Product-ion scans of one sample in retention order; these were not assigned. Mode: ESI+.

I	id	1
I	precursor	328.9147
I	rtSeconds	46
m/z & Height \\
169.0203 & 31 \\
170.1216 & 9 \\
188.1266 & 100 \\
189.1289 & 22 \\
194.0928 & 19 \\
196.0686 & 10 \\
214.0734 & 53 \\
225.1101 & 19 \\
231.0936 & 7 \\
242.0708 & 6 \\
244.0559 & 9 \\
244.0826 & 19 \\
271.8021 & 8 \\
282.8866 & 9 \\

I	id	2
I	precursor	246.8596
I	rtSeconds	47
m/z & Height \\
174.0681 & 19 \\
188.1316 & 24 \\
225.1116 & 100 \\
226.1118 & 21 \\
244.0853 & 24 \\

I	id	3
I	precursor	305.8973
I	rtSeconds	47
m/z & Height \\
101.9390 & 14 \\
202.0590 & 21 \\
212.0430 & 29 \\
214.0569 & 14 \\
230.0504 & 19 \\
230.9813 & 24 \\
240.0388 & 15 \\
242.0440 & 19 \\
259.0527 & 28 \\
260.0576 & 100 \\
275.0456 & 13 \\
277.0572 & 26 \\
278.0739 & 17 \\
301.0769 & 23 \\

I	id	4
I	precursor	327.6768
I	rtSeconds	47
m/z & Height \\
188.1279 & 13 \\
225.1116 & 100 \\
226.1107 & 3 \\
244.0820 & 8 \\
245.0888 & 3 \\
246.1301 & 3 \\
327.6760 & 24 \\

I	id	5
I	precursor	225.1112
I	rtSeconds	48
m/z & Height \\
102.0549 & 6 \\
103.0604 & 10 \\
123.0498 & 7 \\
142.0147 & 22 \\
170.1203 & 17 \\
174.0772 & 8 \\
183.0437 & 6 \\
188.1299 & 48 \\
190.1356 & 9 \\
196.0030 & 7 \\
201.0512 & 6 \\
206.1348 & 12 \\
214.0705 & 11 \\
225.1105 & 100 \\

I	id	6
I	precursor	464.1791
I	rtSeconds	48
m/z & Height \\
226.0163 & 5 \\
242.0484 & 8 \\
243.0541 & 8 \\
259.0515 & 19 \\
260.0577 & 24 \\
262.0524 & 6 \\
277.0656 & 9 \\
278.0742 & 7 \\
316.1094 & 6 \\
334.1203 & 12 \\
335.1236 & 6 \\
363.1307 & 5 \\
462.1836 & 15 \\
464.1815 & 100 \\

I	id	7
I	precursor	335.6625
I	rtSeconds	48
m/z & Height \\
76.0767 & 5 \\
141.0919 & 5 \\
171.9976 & 9 \\
188.1240 & 12 \\
203.0277 & 6 \\
206.1388 & 100 \\
207.1382 & 17 \\
230.0461 & 10 \\
242.0464 & 15 \\
260.0579 & 32 \\
261.0618 & 13 \\
262.0918 & 9 \\
278.0705 & 7 \\
334.1313 & 7 \\

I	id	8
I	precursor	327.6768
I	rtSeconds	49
m/z & Height \\
142.0186 & 4 \\
188.1277 & 20 \\
214.0775 & 4 \\
225.1113 & 100 \\
244.0843 & 9 \\
246.1262 & 3 \\
262.0974 & 5 \\
327.6774 & 19 \\

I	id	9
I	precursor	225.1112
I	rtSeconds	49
m/z & Height \\
131.0082 & 22 \\
142.0186 & 92 \\
160.0302 & 26 \\
183.0436 & 18 \\
187.0257 & 22 \\
188.1270 & 100 \\
189.1319 & 24 \\
189.9373 & 15 \\
194.0893 & 31 \\
201.0798 & 13 \\
214.0721 & 36 \\
215.0790 & 20 \\
222.1482 & 28 \\
225.1129 & 97 \\

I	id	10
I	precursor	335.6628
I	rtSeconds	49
m/z & Height \\
101.9658 & 13 \\
189.1305 & 10 \\
189.9761 & 10 \\
202.0573 & 10 \\
206.1392 & 100 \\
207.1477 & 18 \\
212.0407 & 31 \\
214.0591 & 9 \\
230.0545 & 16 \\
240.0277 & 14 \\
242.0450 & 11 \\
251.0779 & 12 \\
260.0582 & 21 \\
301.0862 & 9 \\

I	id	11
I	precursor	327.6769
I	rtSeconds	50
m/z & Height \\
188.1260 & 13 \\
206.1349 & 6 \\
214.0749 & 5 \\
225.1124 & 100 \\
244.0869 & 15 \\
246.1359 & 4 \\
262.0942 & 5 \\
263.1021 & 4 \\
327.6791 & 22 \\

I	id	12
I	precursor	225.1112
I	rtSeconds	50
m/z & Height \\
102.0516 & 28 \\
142.0153 & 21 \\
160.0253 & 23 \\
169.0131 & 22 \\
170.0213 & 27 \\
188.1113 & 30 \\
188.1277 & 34 \\
204.0960 & 24 \\
206.1353 & 26 \\
214.0751 & 49 \\
225.1097 & 100 \\

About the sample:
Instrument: maXis
Preparation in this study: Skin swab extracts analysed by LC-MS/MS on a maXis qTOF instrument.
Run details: run type: standard; material: Aveeno body product (lotion)
Study: skin swabs
MassIVE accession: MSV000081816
